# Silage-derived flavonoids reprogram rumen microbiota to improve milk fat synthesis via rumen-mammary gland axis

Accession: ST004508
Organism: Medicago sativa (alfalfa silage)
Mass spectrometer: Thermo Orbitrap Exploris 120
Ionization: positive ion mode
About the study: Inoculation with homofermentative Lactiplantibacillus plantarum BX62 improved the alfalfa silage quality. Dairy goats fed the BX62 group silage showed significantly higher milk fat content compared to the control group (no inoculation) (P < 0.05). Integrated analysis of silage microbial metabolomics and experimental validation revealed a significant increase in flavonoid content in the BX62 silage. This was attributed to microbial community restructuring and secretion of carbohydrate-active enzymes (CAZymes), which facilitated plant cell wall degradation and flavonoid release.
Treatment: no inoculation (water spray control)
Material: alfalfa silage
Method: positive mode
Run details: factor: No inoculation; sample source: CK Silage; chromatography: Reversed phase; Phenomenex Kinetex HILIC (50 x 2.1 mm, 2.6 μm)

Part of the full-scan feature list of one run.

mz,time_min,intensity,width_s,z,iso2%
638.5355,3.99,1.6e6,3,-,-
1045.5214,3.99,1.6e6,6,1,-
702.5145,3.99,1.4e6,3,-,-
688.5350,4.00,5.5e6,4,1,22
421.3459,4.00,3.0e6,3,1,-
589.4095,4.00,3.0e6,2,1,-
345.1452,4.00,2.3e6,3,-,-
657.5075,4.00,2.2e6,4,-,-
473.3623,4.00,1.6e6,4,-,-
684.5046,4.00,1.4e6,5,-,-
325.1619,4.00,1.4e6,3,-,-
671.5592,4.01,1.4e6,4,-,-
440.3598,4.01,3.3e6,4,-,-
253.1413,4.01,3.2e6,3,-,-
660.5378,4.01,3.2e6,6,1,-
342.2274,4.01,2.3e6,4,1,-
651.4098,4.01,1.9e6,3,1,-
615.3873,4.01,1.3e6,3,-,-
328.2477,4.02,9.8e6,3,-,-
292.1989,4.02,8.0e6,3,-,-
673.3918,4.02,2.6e6,4,1,-
633.3980,4.02,2.2e6,4,1,-
639.3867,4.02,2.2e6,2,1,-
259.2052,4.02,2.1e6,6,-,-
643.5262,4.02,1.6e6,3,-,-
231.1591,4.02,1.6e6,3,-,-
575.2464,4.02,1.5e6,3,-,-
851.4395,4.02,1.4e6,5,1,-
570.2909,4.02,1.3e6,3,-,-
469.3310,4.02,2.1e6,7,-,-
317.2628,4.02,1.7e6,6,-,-
307.1510,4.02,1.7e6,3,-,-
673.5762,4.02,1.6e6,2,-,-
971.4841,4.03,6.6e6,3,1,18
380.2772,4.03,3.9e6,3,1,-
314.2413,4.03,2.5e6,5,-,-
993.4657,4.03,2.5e6,3,1,-
1059.5007,4.03,1.5e6,5,1,-
663.3734,4.03,1.5e6,5,1,-
424.3057,4.04,3.2e6,5,1,-
319.1875,4.04,2.4e6,4,-,-
442.3158,4.04,2.2e6,6,-,-
448.2913,4.04,2.0e6,4,1,-
284.2950,4.04,1.7e6,6,-,-
817.3974,4.04,1.6e6,3,1,-
670.5245,4.04,4.2e6,7,1,-
183.1377,4.04,2.6e6,3,-,-
464.2983,4.05,5.8e6,5,1,-
321.2038,4.05,3.4e6,4,-,-
84.0773,4.05,1.3e6,13,-,-
490.3320,4.06,4.3e6,3,1,-
362.2314,4.06,2.1e6,4,-,-
287.2364,4.06,2.1e6,7,-,-
327.2533,4.06,2.0e6,6,-,-
671.3766,4.06,1.8e6,3,-,-
366.2626,4.06,1.6e6,3,-,-
84.0774,4.06,1.3e6,12,-,-
283.0599,4.06,7.1e6,3,1,-
455.3518,4.06,2.7e6,7,1,-
345.2629,4.06,2.3e6,5,-,-
265.1407,4.06,2.1e6,4,-,-
583.2549,4.06,2.0e6,3,1,-
285.2062,4.06,1.4e6,5,-,-
470.3407,4.07,2.1e6,3,-,-
361.1984,4.07,2.0e6,6,-,-
599.3557,4.07,2.0e6,4,1,-
410.2512,4.07,6.0e6,3,1,-
388.2695,4.07,4.8e6,4,1,-
363.2146,4.07,3.4e6,12,-,-
345.2391,4.07,1.9e6,10,-,-
594.4004,4.07,1.6e6,3,1,-
668.5092,4.07,1.5e6,5,1,-
339.2167,4.07,1.5e6,8,-,-
677.4235,4.08,1.1e7,4,1,11
619.4206,4.08,8.4e6,3,1,-
847.4084,4.08,5.6e6,4,1,15
672.4684,4.08,5.4e6,3,1,-
425.3779,4.08,4.0e6,3,1,-
369.1801,4.08,2.9e6,6,-,-
409.2927,4.08,1.9e6,6,1,-
457.3677,4.09,8.0e6,3,1,-
439.3571,4.09,6.1e6,4,1,-
603.4257,4.09,5.9e6,3,1,11
364.2255,4.09,3.4e6,4,-,-
498.2829,4.09,2.2e6,4,1,-
443.3886,4.09,2.2e6,3,1,-
421.3463,4.09,2.0e6,4,-,-
323.1843,4.09,2.7e6,10,1,-
411.3085,4.09,1.5e6,5,-,-
585.4151,4.09,1.3e6,4,-,-
358.2951,4.10,7.9e6,7,1,-
309.2422,4.10,3.5e6,6,-,-
380.2765,4.10,3.5e6,3,1,-
367.2457,4.11,1.0e7,6,1,-
362.2899,4.11,3.2e6,3,1,-
400.3421,4.11,2.3e6,3,1,-
227.1640,4.11,1.9e6,5,-,-
301.2371,4.11,5.1e6,3,1,-
314.3418,4.11,4.1e6,4,1,-
362.3052,4.11,2.1e6,3,-,-
211.1690,4.11,1.7e6,3,-,-
391.2086,4.11,1.6e6,16,-,-
282.2790,4.12,4.2e6,4,1,-
249.1096,4.12,4.1e6,3,-,-
453.3362,4.12,2.9e6,3,1,-
253.1410,4.12,2.5e6,3,-,-
251.1632,4.12,1.6e6,9,-,-
372.3104,4.12,1.4e6,7,-,-
261.2209,4.12,1.4e6,8,-,-
221.1898,4.12,1.3e6,3,-,-
418.2588,4.12,1.3e6,4,-,-
315.2530,4.12,6.8e6,6,-,-
201.1483,4.12,2.3e6,4,-,-
233.1534,4.12,2.2e6,6,-,-
358.2350,4.12,2.1e6,3,-,-
353.2095,4.12,1.6e6,4,-,-
231.1590,4.12,1.6e6,3,-,-
297.2422,4.13,1.0e7,10,1,-
241.1797,4.13,9.2e6,4,1,-
672.5409,4.13,8.2e6,4,1,-
323.2207,4.13,7.8e6,4,1,-
656.5456,4.13,5.0e6,3,1,-
325.2367,4.13,3.4e6,8,1,-
285.2422,4.13,3.3e6,3,1,-
336.2525,4.13,3.3e6,3,1,-
191.1428,4.13,3.1e6,3,-,-
329.1724,4.13,2.6e6,3,-,-
308.2306,4.13,1.4e6,8,-,-
673.3921,4.13,1.2e6,3,-,-
395.2193,4.14,1.0e7,4,1,8
674.5562,4.14,8.6e6,3,1,13
312.2897,4.14,3.7e6,4,1,-
267.1953,4.14,3.5e6,3,1,-
732.5042,4.14,3.3e6,3,1,-
730.4887,4.14,3.0e6,3,1,-
213.1484,4.14,2.3e6,10,-,-
714.4935,4.14,1.7e6,3,1,-
303.2528,4.14,1.3e6,3,-,-
415.2114,4.14,1.0e7,3,1,-
320.2581,4.14,9.1e6,5,1,-
432.2381,4.14,7.4e6,3,1,-
437.1932,4.14,5.2e6,3,1,-
360.2511,4.14,3.8e6,5,1,-
453.1673,4.14,2.8e6,3,1,-
289.2159,4.14,2.5e6,12,1,-
1029.5265,4.14,1.8e6,4,1,-
294.2791,4.14,1.3e6,4,-,-
459.3833,4.15,9.7e6,3,1,-
82.0650,4.15,6.7e6,48,-,-
517.3864,4.15,4.8e6,3,1,-
400.3055,4.15,4.3e6,3,1,-
281.2474,4.15,2.6e6,3,-,-
263.2369,4.15,2.0e6,3,-,-
299.2577,4.15,1.4e6,3,-,-
458.2539,4.15,1.3e6,3,-,-
281.2109,4.15,9.9e6,4,1,-
319.1877,4.15,5.6e6,3,1,-
279.1951,4.15,3.7e6,3,1,-
297.2058,4.15,3.3e6,3,1,-
317.2686,4.15,2.3e6,3,-,-
79.0211,4.16,6.9e6,61,-,-
331.2479,4.16,2.9e6,4,-,-
346.2582,4.16,2.3e6,4,-,-
689.4599,4.16,2.2e6,4,1,-
85.1010,4.16,1.8e6,115,-,-
330.3004,4.16,1.7e6,4,-,-
388.3055,4.16,1.7e6,5,-,-
610.5043,4.17,2.8e6,7,1,-
955.4889,4.17,2.3e6,3,1,-
345.2035,4.17,7.6e6,5,1,-
675.4078,4.17,5.5e6,3,1,-
670.4527,4.17,4.0e6,2,1,-
335.2570,4.17,4.0e6,5,1,-
321.2058,4.17,3.9e6,3,1,-
219.1741,4.17,3.5e6,7,1,-
103.0864,4.17,3.3e6,3,-,-
76.0392,4.17,3.3e6,2,-,-
343.1880,4.17,2.8e6,3,-,-
74.0599,4.17,2.0e6,5,-,-
446.3113,4.17,1.6e6,6,1,50
432.3311,4.17,1.4e6,3,-,-
253.1796,4.18,7.2e6,4,1,-
217.1585,4.18,6.0e6,5,1,-
239.1792,4.18,5.0e6,3,1,-
356.2793,4.18,5.0e6,5,1,-
221.1535,4.18,4.5e6,8,-,-
432.2963,4.18,3.9e6,3,1,-
172.1694,4.18,3.5e6,3,-,-
199.1480,4.18,3.2e6,5,-,-
310.2370,4.18,2.2e6,5,-,-
451.2667,4.18,2.1e6,5,-,-
440.3004,4.18,1.8e6,4,-,-
299.0551,4.18,1.8e6,3,-,-
400.2696,4.18,1.8e6,5,-,-
185.1322,4.18,1.3e6,4,-,-
97.0646,4.18,1.3e6,3,-,-
229.1947,4.18,1.3e6,4,-,-
441.3728,4.19,9.7e6,6,1,-
473.3622,4.19,3.5e6,6,1,-
455.3520,4.19,2.7e6,4,1,-
